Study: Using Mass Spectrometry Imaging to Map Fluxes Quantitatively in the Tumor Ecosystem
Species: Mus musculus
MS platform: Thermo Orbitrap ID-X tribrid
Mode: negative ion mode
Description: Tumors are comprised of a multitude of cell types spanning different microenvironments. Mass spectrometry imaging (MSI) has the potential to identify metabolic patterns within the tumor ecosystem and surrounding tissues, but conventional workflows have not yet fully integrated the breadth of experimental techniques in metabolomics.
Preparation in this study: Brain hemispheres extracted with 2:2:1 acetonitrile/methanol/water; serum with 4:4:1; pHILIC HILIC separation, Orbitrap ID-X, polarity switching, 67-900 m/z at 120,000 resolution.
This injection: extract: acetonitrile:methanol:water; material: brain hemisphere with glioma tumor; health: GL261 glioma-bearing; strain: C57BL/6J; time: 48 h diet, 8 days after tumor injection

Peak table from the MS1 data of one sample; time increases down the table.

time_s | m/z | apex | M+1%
731 | 83.025 | 6.0e3 | -
731 | 134.047 | 5.1e3 | -
731 | 77.970 | 2.0e3 | -
731 | 93.035 | 2.0e3 | -
733 | 121.029 | 4.1e3 | -
733 | 171.103 | 2.2e3 | -
735 | 125.900 | 3.9e3 | -
735 | 724.830 | 2.9e3 | -
741 | 86.975 | 1.7e4 | -
741 | 100.986 | 7.6e3 | -
741 | 95.980 | 7.2e3 | -
741 | 157.123 | 6.8e3 | -
741 | 124.040 | 3.4e3 | -
741 | 116.072 | 2.5e3 | -
743 | 87.009 | 5.6e3 | -
743 | 138.936 | 5.3e3 | -
743 | 99.020 | 4.1e3 | -
743 | 135.045 | 3.2e3 | -
745 | 666.856 | 1.8e3 | -
747 | 134.047 | 6.1e3 | -
747 | 162.982 | 2.8e3 | -
747 | 255.229 | 1.9e3 | -
747 | 110.025 | 1.9e3 | -
749 | 116.928 | 1.0e4 | -
749 | 90.971 | 1.0e4 | -
749 | 194.906 | 1.0e4 | -
749 | 176.961 | 9.3e3 | -
749 | 88.040 | 8.0e3 | -
749 | 175.960 | 7.1e3 | -
749 | 94.990 | 6.8e3 | -
749 | 96.977 | 6.2e3 | -
749 | 98.025 | 6.1e3 | -
749 | 158.950 | 5.9e3 | -
749 | 173.496 | 5.6e3 | -
749 | 91.040 | 5.5e3 | -
749 | 230.914 | 5.3e3 | -
749 | 130.087 | 4.5e3 | -
749 | 172.958 | 3.9e3 | -
749 | 102.056 | 3.7e3 | -
749 | 80.965 | 3.7e3 | -
749 | 74.991 | 3.0e3 | -
749 | 200.953 | 2.3e3 | -
749 | 111.020 | 2.3e3 | -
749 | 253.217 | 1.8e3 | -
749 | 136.040 | 1.7e3 | -
750 | 112.986 | 1.6e4 | -
750 | 100.986 | 1.1e4 | -
750 | 92.022 | 9.6e3 | -
750 | 95.980 | 8.2e3 | -
750 | 157.123 | 7.7e3 | -
750 | 87.009 | 6.2e3 | -
750 | 178.051 | 5.4e3 | -
750 | 212.913 | 4.7e3 | -
750 | 179.056 | 3.6e3 | -
750 | 96.960 | 2.7e3 | -
750 | 115.040 | 2.6e3 | -
750 | 131.998 | 2.5e3 | -
750 | 82.030 | 2.3e3 | -
750 | 113.036 | 2.1e3 | -
750 | 105.044 | 1.9e3 | -
752 | 131.035 | 1.9e3 | -
754 | 374.879 | 7.2e3 | -
756 | 394.872 | 2.0e3 | -
756 | 199.170 | 1.6e3 | -
758 | 154.947 | 3.2e3 | -
758 | 96.009 | 1.8e3 | -
760 | 293.176 | 9.1e3 | -
760 | 166.054 | 7.0e3 | -
760 | 144.975 | 6.7e3 | -
760 | 274.916 | 4.2e3 | -
760 | 202.079 | 2.3e3 | -
762 | 234.936 | 1.6e4 | -
762 | 173.495 | 6.9e3 | -
762 | 83.025 | 6.8e3 | -
762 | 256.906 | 6.1e3 | -
762 | 123.902 | 6.0e3 | -
762 | 234.920 | 5.3e3 | -
762 | 117.019 | 2.8e3 | -
762 | 171.139 | 1.8e3 | -
764 | 88.040 | 7.9e3 | -
764 | 93.019 | 6.1e3 | -
764 | 436.841 | 3.5e3 | -
764 | 143.108 | 2.3e3 | -
766 | 410.858 | 1.7e3 | -
768 | 158.950 | 4.4e3 | -
768 | 116.035 | 2.6e3 | -
768 | 294.179 | 1.8e3 | -
770 | 216.925 | 1.9e4 | -
770 | 83.025 | 6.4e3 | -
770 | 96.977 | 4.6e3 | -
770 | 142.051 | 2.6e3 | -
770 | 149.047 | 2.0e3 | -
770 | 114.020 | 1.7e3 | -
772 | 191.020 | 7.1e3 | -
772 | 157.123 | 6.8e3 | -
772 | 396.861 | 2.2e3 | -
772 | 239.140 | 2.0e3 | -
772 | 125.024 | 1.7e3 | -
774 | 278.887 | 2.6e3 | -
776 | 394.885 | 1.6e4 | -
